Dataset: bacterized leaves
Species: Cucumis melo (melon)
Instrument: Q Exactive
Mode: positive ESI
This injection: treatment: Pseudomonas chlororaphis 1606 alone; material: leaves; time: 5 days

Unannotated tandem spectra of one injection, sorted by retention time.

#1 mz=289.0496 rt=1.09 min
m/z (Th) | Rel. Int.
--- | ---
261.0547 | 100
279.0652 | 31
192.0333 | 13
215.0493 | 9
174.0229 | 7
217.0650 | 7
243.0442 | 7
84.9599 | 4
233.0601 | 3
220.0282 | 3

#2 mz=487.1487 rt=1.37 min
m/z (Th) | Rel. Int.
--- | ---
441.1435 | 100
279.0903 | 36
237.0286 | 21
297.1006 | 21
321.1007 | 15
261.0800 | 15
219.0188 | 13
303.0892 | 13
98.9754 | 7
267.0905 | 6

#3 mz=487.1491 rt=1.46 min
m/z (Th) | Rel. Int.
--- | ---
441.1433 | 100
279.0901 | 33
297.1006 | 27
261.0792 | 16
219.0179 | 14
237.0282 | 12
321.1001 | 11
98.9754 | 8
303.0880 | 6
487.1461 | 5

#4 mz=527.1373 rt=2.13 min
m/z (Th) | Rel. Int.
--- | ---
527.1344 | 100
140.0684 | 28
159.0270 | 18
391.1001 | 7
321.0825 | 5
153.8924 | 5

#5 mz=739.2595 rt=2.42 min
m/z (Th) | Rel. Int.
--- | ---
325.1051 | 100
739.2590 | 39
437.1408 | 25
294.0865 | 16
364.1122 | 4
455.5064 | 4
187.0726 | 4
274.1275 | 4
91.9138 | 3
87.9424 | 3

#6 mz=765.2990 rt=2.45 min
m/z (Th) | Rel. Int.
--- | ---
234.0740 | 100
228.0634 | 17
391.1483 | 16
179.0556 | 14
366.1237 | 5
460.1499 | 5
221.0803 | 4
135.1384 | 4
136.8563 | 3
564.0056 | 3

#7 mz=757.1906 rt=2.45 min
m/z (Th) | Rel. Int.
--- | ---
147.0442 | 100
329.0660 | 43
299.0548 | 22
353.0666 | 20
182.0818 | 14
449.1117 | 10
431.0984 | 8
395.0759 | 7
413.0852 | 7
291.0860 | 7

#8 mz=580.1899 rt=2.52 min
m/z (Th) | Rel. Int.
--- | ---
548.1655 | 100
179.0554 | 55
177.0549 | 29
360.0724 | 21
361.0804 | 17
392.0986 | 16
391.0904 | 14
347.1000 | 7
504.1750 | 7
315.0742 | 6

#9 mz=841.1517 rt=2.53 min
m/z (Th) | Rel. Int.
--- | ---
387.0395 | 100
369.0284 | 78
399.0391 | 26
795.1350 | 26
393.0276 | 23
411.0374 | 19
381.0307 | 7
657.0929 | 7
675.0961 | 6
606.2949 | 6

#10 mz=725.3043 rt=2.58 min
m/z (Th) | Rel. Int.
--- | ---
194.0814 | 100
212.0921 | 94
204.0659 | 92
182.0815 | 25
152.0709 | 23
166.0865 | 14
301.1183 | 14
172.0395 | 13
325.1186 | 13
357.1450 | 12

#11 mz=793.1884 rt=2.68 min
m/z (Th) | Rel. Int.
--- | ---
234.0738 | 100
793.1910 | 70
437.0836 | 22
455.0941 | 13
177.0545 | 12
179.0553 | 10
208.0581 | 6
389.1335 | 5
305.0435 | 4
394.1141 | 4

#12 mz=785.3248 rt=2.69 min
m/z (Th) | Rel. Int.
--- | ---
226.1076 | 100
227.1118 | 26
204.0659 | 19
256.0577 | 9
333.1443 | 8
303.1358 | 7
332.1370 | 6
319.1299 | 6
331.1262 | 6
182.0813 | 6

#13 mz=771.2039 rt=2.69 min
m/z (Th) | Rel. Int.
--- | ---
177.0547 | 100
313.0703 | 33
194.0813 | 25
145.0284 | 23
283.0598 | 20
212.0918 | 20
337.0707 | 17
371.1237 | 15
373.1398 | 14
182.0813 | 11

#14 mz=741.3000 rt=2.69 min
m/z (Th) | Rel. Int.
--- | ---
204.0657 | 100
212.0918 | 37
226.1077 | 36
194.0811 | 35
147.0440 | 34
227.1108 | 20
357.1452 | 18
313.0702 | 14
172.0396 | 12
283.0593 | 9

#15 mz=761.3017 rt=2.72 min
m/z (Th) | Rel. Int.
--- | ---
179.0554 | 100
248.0895 | 69
761.3005 | 19
405.1638 | 17
180.0632 | 16
380.1342 | 14
148.0368 | 6
379.1260 | 4
222.0738 | 4

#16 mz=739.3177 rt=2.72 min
m/z (Th) | Rel. Int.
--- | ---
226.1077 | 100
204.0657 | 28
333.1440 | 14
182.0810 | 8
373.1430 | 6
194.0817 | 5
212.0921 | 5
172.0393 | 4
341.1133 | 4
357.1449 | 3

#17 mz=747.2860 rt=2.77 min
m/z (Th) | Rel. Int.
--- | ---
361.0796 | 100
234.0742 | 71
747.2861 | 64
715.2581 | 27
179.0555 | 24
393.1050 | 9
317.0892 | 9
518.1572 | 7
639.2525 | 6
569.8425 | 5

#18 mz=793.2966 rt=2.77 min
m/z (Th) | Rel. Int.
--- | ---
234.0738 | 100
208.0582 | 13
761.2608 | 12
179.0549 | 11
222.0725 | 6
394.1143 | 6
793.3035 | 5
437.0880 | 4
192.0632 | 4
335.1018 | 4

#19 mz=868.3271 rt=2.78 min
m/z (Th) | Rel. Int.
--- | ---
563.1906 | 100
564.1993 | 27
502.1631 | 13
578.1749 | 7
164.0704 | 7
523.1981 | 6
492.1754 | 6
429.4488 | 5
548.4682 | 5
90.9993 | 5

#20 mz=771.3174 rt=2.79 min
m/z (Th) | Rel. Int.
--- | ---
182.0813 | 100
177.0547 | 50
194.0814 | 33
313.0703 | 29
212.0919 | 24
339.0963 | 20
508.1700 | 19
283.0603 | 16
341.1135 | 15
337.0716 | 14

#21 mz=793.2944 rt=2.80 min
m/z (Th) | Rel. Int.
--- | ---
234.0739 | 100
761.2623 | 14
208.0586 | 12
394.1127 | 7
179.0553 | 7
729.2372 | 5
393.1035 | 4
562.1775 | 4
429.3393 | 4
438.4993 | 4

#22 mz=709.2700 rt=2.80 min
m/z (Th) | Rel. Int.
--- | ---
339.0980 | 100
371.1245 | 19
204.0661 | 15
311.1027 | 15
357.1086 | 14
166.0863 | 12
495.1634 | 10
536.2039 | 9
504.1759 | 9
138.0913 | 7

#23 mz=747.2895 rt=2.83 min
m/z (Th) | Rel. Int.
--- | ---
361.0796 | 100
747.2841 | 56
179.0553 | 21
317.0889 | 16
234.0729 | 13
393.1080 | 12
715.2579 | 12
299.0768 | 7
683.2321 | 6
339.0971 | 6

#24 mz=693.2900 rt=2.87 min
m/z (Th) | Rel. Int.
--- | ---
647.2019 | 100
279.0905 | 66
371.1242 | 58
297.1010 | 48
301.1189 | 34
319.1307 | 30
333.1017 | 26
280.0254 | 25
339.0994 | 24
295.0487 | 22

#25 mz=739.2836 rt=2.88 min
m/z (Th) | Rel. Int.
--- | ---
399.1190 | 100
369.1086 | 94
368.1008 | 75
400.1268 | 63
534.1876 | 30
182.0815 | 26
341.1141 | 23
566.2142 | 20
295.1075 | 17
401.1353 | 14

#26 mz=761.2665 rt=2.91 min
m/z (Th) | Rel. Int.
--- | ---
578.1755 | 100
248.0896 | 65
423.1177 | 57
422.1069 | 56
390.0830 | 53
391.0900 | 51
332.0767 | 29
347.1021 | 27
363.0957 | 27
346.0925 | 23

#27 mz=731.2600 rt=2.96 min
m/z (Th) | Rel. Int.
--- | ---
548.1646 | 100
358.1145 | 62
379.1271 | 62
380.1351 | 47
179.0559 | 40
542.1912 | 31
516.2081 | 29
392.0965 | 21
361.0817 | 14
348.1076 | 10

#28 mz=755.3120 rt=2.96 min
m/z (Th) | Rel. Int.
--- | ---
566.2145 | 100
369.1086 | 87
401.1355 | 46
315.0970 | 35
368.1013 | 32
400.1266 | 25
534.1872 | 21
387.1200 | 20
347.1238 | 18
215.1068 | 11

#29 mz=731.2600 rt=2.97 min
m/z (Th) | Rel. Int.
--- | ---
548.1647 | 100
179.0556 | 34
542.1940 | 27
516.2116 | 21
347.1011 | 12
361.0815 | 10
391.0861 | 9
392.0979 | 8
360.0717 | 8
173.0969 | 6

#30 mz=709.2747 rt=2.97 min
m/z (Th) | Rel. Int.
--- | ---
339.0982 | 100
204.0658 | 41
520.2092 | 30
371.1240 | 18
367.1300 | 15
311.1027 | 14
357.1082 | 14
504.1768 | 13
536.2047 | 13
495.1654 | 10

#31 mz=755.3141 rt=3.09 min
m/z (Th) | Rel. Int.
--- | ---
566.2133 | 100
534.1877 | 70
598.2409 | 60
173.0967 | 22
641.2267 | 18
506.1919 | 12
215.1061 | 10
276.0866 | 10
234.1213 | 9
303.1335 | 8

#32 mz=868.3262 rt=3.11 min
m/z (Th) | Rel. Int.
--- | ---
563.1899 | 100
564.2023 | 26
578.1771 | 23
164.0710 | 8
136.0762 | 6
502.1611 | 6
492.1812 | 6
534.1903 | 5
546.1512 | 5
606.2294 | 4

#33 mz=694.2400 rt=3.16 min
m/z (Th) | Rel. Int.
--- | ---
323.1026 | 100
295.1077 | 45
630.1847 | 30
501.1460 | 27
243.1131 | 25
341.1139 | 23
355.1292 | 18
267.1131 | 17
218.0822 | 8
219.0853 | 7

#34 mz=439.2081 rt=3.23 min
m/z (Th) | Rel. Int.
--- | ---
271.1078 | 100
287.1027 | 27
335.1241 | 25
317.1133 | 25
299.1031 | 24
257.0922 | 18
243.1128 | 17
229.0971 | 15
245.0914 | 14
318.1205 | 12

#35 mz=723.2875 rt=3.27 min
m/z (Th) | Rel. Int.
--- | ---
566.2139 | 100
534.1886 | 29
306.0974 | 11
248.0923 | 8
357.1453 | 7
474.1658 | 7
502.1598 | 5
280.1172 | 5
278.0662 | 4
287.1015 | 3

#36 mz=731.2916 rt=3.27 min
m/z (Th) | Rel. Int.
--- | ---
234.0739 | 100
207.0656 | 11
391.1484 | 11
179.0555 | 4
364.1396 | 4
162.0529 | 3

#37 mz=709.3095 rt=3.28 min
m/z (Th) | Rel. Int.
--- | ---
194.0814 | 100
212.0920 | 91
204.0658 | 29
152.0708 | 21
182.0813 | 20
301.1180 | 13
333.1449 | 9
319.1295 | 8
166.0860 | 8
172.0394 | 6

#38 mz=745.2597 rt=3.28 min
m/z (Th) | Rel. Int.
--- | ---
574.1805 | 100
745.2617 | 46
588.1937 | 33
329.0875 | 23
302.1001 | 22
589.2036 | 21
314.0647 | 21
701.2401 | 19
542.1583 | 9
641.2187 | 7

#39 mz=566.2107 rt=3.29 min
m/z (Th) | Rel. Int.
--- | ---
566.2135 | 100
534.1868 | 50
306.0969 | 41
177.0548 | 30
178.0583 | 24
163.0392 | 14
278.0640 | 11
502.1569 | 9
448.0642 | 8
248.0935 | 7

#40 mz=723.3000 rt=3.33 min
m/z (Th) | Rel. Int.
--- | ---
226.1077 | 100
204.0660 | 28
333.1447 | 14
566.2157 | 8
172.0394 | 4
182.0813 | 4

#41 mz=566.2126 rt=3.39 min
m/z (Th) | Rel. Int.
--- | ---
566.2133 | 100
534.1879 | 61
306.0967 | 32
301.1169 | 15
248.0924 | 15
474.1660 | 13
502.1628 | 10
506.1886 | 6
276.0859 | 6
278.0661 | 6

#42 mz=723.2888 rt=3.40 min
m/z (Th) | Rel. Int.
--- | ---
566.2134 | 100
534.1867 | 31
305.1122 | 18
287.1032 | 13
306.0963 | 13
502.1624 | 6
387.1553 | 6
248.0919 | 6
136.0758 | 6
508.1733 | 4

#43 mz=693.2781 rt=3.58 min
m/z (Th) | Rel. Int.
--- | ---
204.0658 | 100
318.1214 | 33
300.1103 | 28
172.0393 | 15
339.0983 | 13
272.1165 | 11
287.1027 | 11
258.0998 | 11
309.1234 | 10
271.1070 | 9

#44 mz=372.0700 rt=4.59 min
m/z (Th) | Rel. Int.
--- | ---
98.9842 | 100
174.9923 | 34
251.0006 | 20
327.0068 | 6

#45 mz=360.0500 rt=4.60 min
m/z (Th) | Rel. Int.
--- | ---
98.9843 | 100
174.9921 | 30
252.9969 | 16
176.9895 | 13
251.0002 | 8
329.0047 | 6

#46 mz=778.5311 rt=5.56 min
m/z (Th) | Rel. Int.
--- | ---
184.0735 | 100
589.4471 | 16
86.0966 | 15
277.1800 | 15
137.0598 | 13
125.0000 | 7
621.4737 | 5
295.1903 | 5
146.9820 | 4
231.1745 | 3

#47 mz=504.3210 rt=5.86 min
m/z (Th) | Rel. Int.
--- | ---
375.1725 | 100
431.2362 | 57
487.2990 | 43
319.1105 | 41
263.0470 | 21
392.3707 | 5
221.1528 | 4
188.1002 | 4
183.1328 | 4
336.8445 | 4

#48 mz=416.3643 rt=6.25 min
m/z (Th) | Rel. Int.
--- | ---
151.0755 | 100
416.3651 | 51
191.1069 | 26
150.0676 | 17
152.0792 | 15
177.0911 | 10
178.0947 | 7
192.1105 | 5
205.1223 | 5
206.1260 | 4

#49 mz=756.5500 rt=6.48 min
m/z (Th) | Rel. Int.
--- | ---
184.0735 | 100
86.0966 | 14
137.0599 | 10
612.4351 | 8
124.9997 | 7
277.1798 | 5
388.2909 | 4
332.2666 | 4
81.0701 | 3
278.1834 | 3

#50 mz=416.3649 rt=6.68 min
m/z (Th) | Rel. Int.
--- | ---
151.0755 | 100
416.3653 | 82
191.1068 | 28
150.0677 | 20
152.0835 | 10
164.0835 | 5
177.0912 | 5
205.1217 | 3
122.0727 | 2
123.0806 | 2

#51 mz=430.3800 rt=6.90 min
m/z (Th) | Rel. Int.
--- | ---
165.0912 | 100
430.3807 | 72
164.0835 | 47
205.1230 | 13
136.0886 | 6
121.0646 | 5
166.0950 | 3
191.1074 | 2
137.0965 | 2

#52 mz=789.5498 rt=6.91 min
m/z (Th) | Rel. Int.
--- | ---
789.5513 | 100
519.2930 | 28
511.3262 | 10
246.1830 | 6
627.2346 | 5
311.8287 | 5
444.0068 | 5
276.7190 | 5
324.7635 | 5
175.8848 | 5

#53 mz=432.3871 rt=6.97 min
m/z (Th) | Rel. Int.
--- | ---
432.3880 | 100
166.0951 | 47
165.0908 | 45
164.0834 | 21
167.0966 | 17
206.1265 | 3
167.0697 | 2
266.0060 | 2
136.0885 | 2

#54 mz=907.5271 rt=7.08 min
m/z (Th) | Rel. Int.
--- | ---
569.2035 | 100
629.2227 | 39
628.2200 | 17
597.1968 | 15
496.1706 | 14
495.1668 | 13
541.2114 | 10
441.1914 | 4
802.7066 | 3
328.2691 | 3

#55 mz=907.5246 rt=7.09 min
m/z (Th) | Rel. Int.
--- | ---
569.2036 | 100
629.2216 | 36
628.2175 | 20
496.1711 | 19
597.2016 | 17
495.1672 | 11
541.2092 | 4
441.1949 | 4
437.1685 | 2
388.0225 | 2

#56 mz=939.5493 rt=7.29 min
m/z (Th) | Rel. Int.
--- | ---
556.1943 | 100
629.2261 | 65
497.1838 | 12
787.1524 | 7
662.4941 | 6
96.9616 | 6

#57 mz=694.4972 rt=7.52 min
m/z (Th) | Rel. Int.
--- | ---
495.2663 | 100
439.2030 | 47
607.3915 | 44
551.3277 | 41
663.4537 | 27
383.1417 | 24
327.0767 | 12

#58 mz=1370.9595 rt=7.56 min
m/z (Th) | Rel. Int.
--- | ---
495.2658 | 100
439.2040 | 69
663.4534 | 61
551.3287 | 56
664.4581 | 53
496.2704 | 52
607.3918 | 49
608.3967 | 38
440.2056 | 31
552.3312 | 30

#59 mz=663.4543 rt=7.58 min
m/z (Th) | Rel. Int.
--- | ---
495.2662 | 100
439.2037 | 73
383.1411 | 58
551.3290 | 49
327.0781 | 44
607.3915 | 28
663.4536 | 5
251.0471 | 3
307.1090 | 2

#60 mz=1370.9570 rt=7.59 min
m/z (Th) | Rel. Int.
--- | ---
495.2655 | 100
663.4545 | 92
607.3944 | 68
551.3297 | 57
439.2021 | 49
962.2252 | 7
383.1394 | 7
1166.6863 | 7
1212.3579 | 6
203.0580 | 6
